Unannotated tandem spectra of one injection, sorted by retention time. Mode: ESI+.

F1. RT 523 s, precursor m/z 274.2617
- >50%: 274.261
- 5-20%: 70.032 86.030 102.063 212.219 230.124 254.237 255.236 256.247 257.252
- <5%: 91.025 100.048 106.059 155.064 205.086 218.094

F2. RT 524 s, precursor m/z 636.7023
- >50%: 636.702
- 5-20%: 324.354 352.387
- <5%: 237.094 283.248 296.321 311.284 325.357 328.345 338.369 353.389 356.386 380.419 618.689 619.694 634.145 634.429 634.688

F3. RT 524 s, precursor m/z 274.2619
- >50%: 274.261
- 20-50%: 256.250
- 5-20%: 88.044 102.063 106.058 230.126 230.237 254.232
- <5%: 155.059 231.115 272.152 272.275

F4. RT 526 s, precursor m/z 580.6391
- >50%: 580.639
- 5-20%: 268.287 296.320 324.353 352.386 562.626 578.659
- <5%: 269.291 297.323 300.314 310.335 325.356 326.359 328.349 353.392 356.381 563.629 564.635

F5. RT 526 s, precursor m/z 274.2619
- >50%: 274.261
- 5-20%: 88.046 100.046 105.044 106.058 191.066 212.219 230.130 230.234 254.233 256.250 272.244

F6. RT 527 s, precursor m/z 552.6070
- >50%: 550.627 552.608
- 20-50%: 296.319
- 5-20%: 297.327
- <5%: 300.317 534.595

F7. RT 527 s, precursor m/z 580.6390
- >50%: 580.639
- 20-50%: 296.320
- 5-20%: 268.287 324.353 325.355 352.387 562.628 578.660
- <5%: 269.290 272.280 282.303 297.323 300.315 310.336 328.349 353.386 563.631

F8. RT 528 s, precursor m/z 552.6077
- >50%: 550.626 552.607
- 20-50%: 296.320
- 5-20%: 297.324 300.316 534.594

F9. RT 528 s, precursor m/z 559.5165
- >50%: 559.515
- <5%: 81.039 123.016 197.057 209.069 311.285 556.589 557.285 557.450

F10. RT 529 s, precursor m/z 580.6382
- >50%: 580.638
- 20-50%: 296.319
- 5-20%: 268.287 297.323 324.353 352.386 562.628 578.658
- <5%: 269.292 272.284 300.314 325.357 328.349 353.388 356.380 563.632 564.633

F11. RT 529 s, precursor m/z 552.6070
- >50%: 550.628 552.606
- 20-50%: 296.319
- 5-20%: 297.324 534.591
- <5%: 300.318

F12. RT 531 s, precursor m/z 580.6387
- >50%: 580.639
- 20-50%: 296.320 324.353
- 5-20%: 268.287 297.324 352.387 562.628 578.660
- <5%: 269.291 272.280 300.315 325.357 328.347 353.390 563.631 564.637

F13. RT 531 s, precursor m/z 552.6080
- >50%: 550.628 552.607
- 20-50%: 296.320
- 5-20%: 297.325 534.595
- <5%: 282.301

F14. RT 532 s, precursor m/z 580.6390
- >50%: 580.638
- 5-20%: 268.286 296.320 297.322 324.354 325.357 352.386 562.627 578.659
- <5%: 269.290 282.304 300.317 301.319 310.334 328.349 353.389 563.633 564.634

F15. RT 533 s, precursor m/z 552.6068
- >50%: 550.628 552.604
- 20-50%: 296.320
- 5-20%: 297.325 300.314 534.592

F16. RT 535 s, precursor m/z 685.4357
- >50%: 685.435
- <5%: 351.170 683.434 683.663

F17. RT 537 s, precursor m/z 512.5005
- >50%: 256.249 283.251 512.502
- 20-50%: 284.255
- 5-20%: 102.063 123.016 228.216 257.255 274.265 285.256 295.142 509.291
- <5%: 237.095 249.090 510.493

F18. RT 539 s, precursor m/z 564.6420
- >50%: 564.643
- <5%: 123.015 196.976 256.287 282.306 284.281 284.322 295.141 310.333 312.318 312.352 349.151 561.393 561.571 562.365 562.400 562.452 562.620

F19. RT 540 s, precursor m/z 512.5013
- >50%: 256.250 283.251 512.500
- 20-50%: 284.253
- 5-20%: 102.063 209.064 228.218 257.254 274.261 311.285 509.306
- <5%: 237.092 265.088 510.250

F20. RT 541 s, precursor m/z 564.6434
- >50%: 564.644
- <5%: 158.943 254.271 282.264 282.305 283.250 284.282 284.319 310.337 311.285 312.315 312.352 324.364 352.382 561.295 561.350 561.439 561.588

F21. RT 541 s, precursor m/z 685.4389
- >50%: 685.439
- <5%: 211.069 682.274 683.549 683.616

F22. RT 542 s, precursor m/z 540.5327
- >50%: 256.251 311.283 537.617 540.534
- 20-50%: 283.249 284.282
- 5-20%: 237.099 251.109 257.252 274.260 282.269 311.131 312.289 479.503 537.243 538.263 538.512 538.615

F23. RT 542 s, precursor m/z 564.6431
- >50%: 564.643
- <5%: 90.946 158.942 237.094 277.096 283.250 284.283 284.321 295.149 310.302 311.286 312.314 324.353 393.220 561.337 561.383 561.579 562.390

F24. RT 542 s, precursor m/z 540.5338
- >50%: 256.251 311.284 537.612 540.535
- 20-50%: 283.252 284.281
- 5-20%: 124.060 221.096 257.254 264.258 274.260 282.270 285.285 312.286 537.246 537.275 538.524 538.618

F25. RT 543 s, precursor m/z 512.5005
- >50%: 256.249 283.252 512.502
- 20-50%: 257.254 284.255
- 5-20%: 102.062 223.086 228.212 274.258
- <5%: 123.016 199.016 211.075 307.137

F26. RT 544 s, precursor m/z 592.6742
- >50%: 592.675
- <5%: 284.318 310.296 340.348 340.382 590.661

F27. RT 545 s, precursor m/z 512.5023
- >50%: 256.250 283.252 512.504
- 20-50%: 284.254
- 5-20%: 137.035 181.064 209.059 223.077 228.217 237.096 257.253 274.262 295.137 311.288 509.256 509.342 509.587
- <5%: 325.150

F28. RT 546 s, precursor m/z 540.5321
- >50%: 256.251 284.281 311.282 537.613 540.531
- 20-50%: 283.252
- 5-20%: 88.046 102.064 124.060 179.048 221.100 257.252 264.253 285.284 312.288 537.253 538.514 538.621

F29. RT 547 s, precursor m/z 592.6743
- >50%: 592.674
- <5%: 284.288 284.318 312.315 340.383

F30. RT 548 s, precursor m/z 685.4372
- >50%: 685.438
- <5%: 218.904 437.193 683.622

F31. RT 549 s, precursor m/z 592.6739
- >50%: 592.674
- <5%: 284.319 340.352 340.383

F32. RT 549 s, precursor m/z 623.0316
- >50%: 540.004 623.032
- 20-50%: 475.989 477.986 558.015 620.706
- 5-20%: 331.943 351.953 393.964 413.969 415.967 455.983 541.007
- <5%: 287.935 289.934 353.948 373.957 478.987

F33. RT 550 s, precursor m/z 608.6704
- >50%: 608.670
- 20-50%: 296.320
- 5-20%: 297.324 352.385 353.389 590.660
- <5%: 282.304 300.314 324.352 338.369 356.381 591.664

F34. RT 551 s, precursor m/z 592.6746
- >50%: 592.674
- <5%: 284.282 284.322 340.381 590.667

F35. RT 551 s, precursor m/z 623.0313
- >50%: 540.004 623.031
- 20-50%: 477.986 558.016 620.706
- 5-20%: 331.945 351.951 393.964 413.969 415.966 455.983 475.989 541.004
- <5%: 289.931 395.964 457.983

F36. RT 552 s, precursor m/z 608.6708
- >50%: 608.671
- 20-50%: 296.320 352.386
- 5-20%: 353.389 590.660
- <5%: 297.324 300.316 324.354 338.370 356.380 591.663

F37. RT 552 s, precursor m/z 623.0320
- >50%: 540.003 623.032
- 20-50%: 477.987 558.014 620.705
- 5-20%: 289.932 331.943 351.953 393.964 413.972 415.966 455.984 475.989 541.004
- <5%: 269.926 311.938 353.948 395.960

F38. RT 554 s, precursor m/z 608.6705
- >50%: 608.670
- 20-50%: 296.320 352.386
- 5-20%: 353.388 590.659
- <5%: 282.304 297.324 300.314 324.352 338.370 356.381 591.662

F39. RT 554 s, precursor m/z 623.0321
- >50%: 540.004 623.031
- 20-50%: 393.964 477.985 558.016
- 5-20%: 331.945 351.953 413.969 415.966 455.981 457.977 475.990 541.006 620.703
- <5%: 287.934 289.932 333.939

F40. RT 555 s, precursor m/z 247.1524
- >50%: 124.061
- 20-50%: 148.064
- 5-20%: 107.034 125.065 165.092
- <5%: 83.029

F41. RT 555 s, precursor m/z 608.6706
- >50%: 608.671
- 20-50%: 296.320
- 5-20%: 297.324 352.386 590.662
- <5%: 200.934 300.316 338.370 353.390 356.381 591.663

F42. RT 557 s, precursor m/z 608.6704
- >50%: 608.670
- 20-50%: 296.320
- 5-20%: 352.385 590.662
- <5%: 216.907 297.323 300.316 324.354 338.365 353.388 354.394 356.381 591.661 592.660

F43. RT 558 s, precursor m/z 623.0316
- >50%: 540.004 623.031
- 20-50%: 477.985 558.016
- 5-20%: 331.945 351.952 393.963 413.971 415.968 455.983 475.989 541.008
- <5%: 289.933 373.960 457.981 478.987

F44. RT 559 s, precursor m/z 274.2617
- >50%: 274.262
- 20-50%: 256.252
- 5-20%: 80.916 88.045 106.057 190.099 212.217 230.126 230.234 254.235 257.253

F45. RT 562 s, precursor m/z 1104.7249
- >50%: 682.636
- 20-50%: 683.638
- 5-20%: 282.267 300.278 664.626 684.654
- <5%: 226.937 680.643

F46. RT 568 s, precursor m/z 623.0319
- >50%: 540.005 623.032
- 20-50%: 393.964 475.991 477.986 558.014
- 5-20%: 289.931 331.945 351.951 353.948 413.971 415.967 455.984 457.978 478.983 541.008
- <5%: 290.916 373.958

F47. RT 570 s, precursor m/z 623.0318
- >50%: 540.004 623.032
- 20-50%: 477.985 558.014
- 5-20%: 289.931 331.944 351.953 393.965 413.971 415.966 455.983 457.979 475.991 541.005
- <5%: 125.966 353.948 373.957 478.986

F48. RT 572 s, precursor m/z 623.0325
- >50%: 540.004 623.032
- 20-50%: 477.985 558.015
- 5-20%: 289.932 331.944 351.951 393.964 413.970 415.967 455.983 457.981 475.990 541.007
- <5%: 353.947 373.956 478.984

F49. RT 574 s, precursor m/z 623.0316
- >50%: 540.004 623.032
- 20-50%: 477.986 558.016
- 5-20%: 289.931 331.945 351.952 393.965 413.971 415.966 455.983 475.989 541.007
- <5%: 269.923 290.915 373.955 395.961 457.980

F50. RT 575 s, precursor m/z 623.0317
- >50%: 540.004 623.032
- 20-50%: 477.985 558.015
- 5-20%: 331.944 351.951 393.964 413.971 415.968 455.983 475.990 541.007
- <5%: 289.931 353.948 395.960 457.981

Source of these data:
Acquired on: impact HD
Study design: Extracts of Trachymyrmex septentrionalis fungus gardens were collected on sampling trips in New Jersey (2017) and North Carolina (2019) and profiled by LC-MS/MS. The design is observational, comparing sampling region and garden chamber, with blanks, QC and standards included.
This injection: run type: blank
Dataset: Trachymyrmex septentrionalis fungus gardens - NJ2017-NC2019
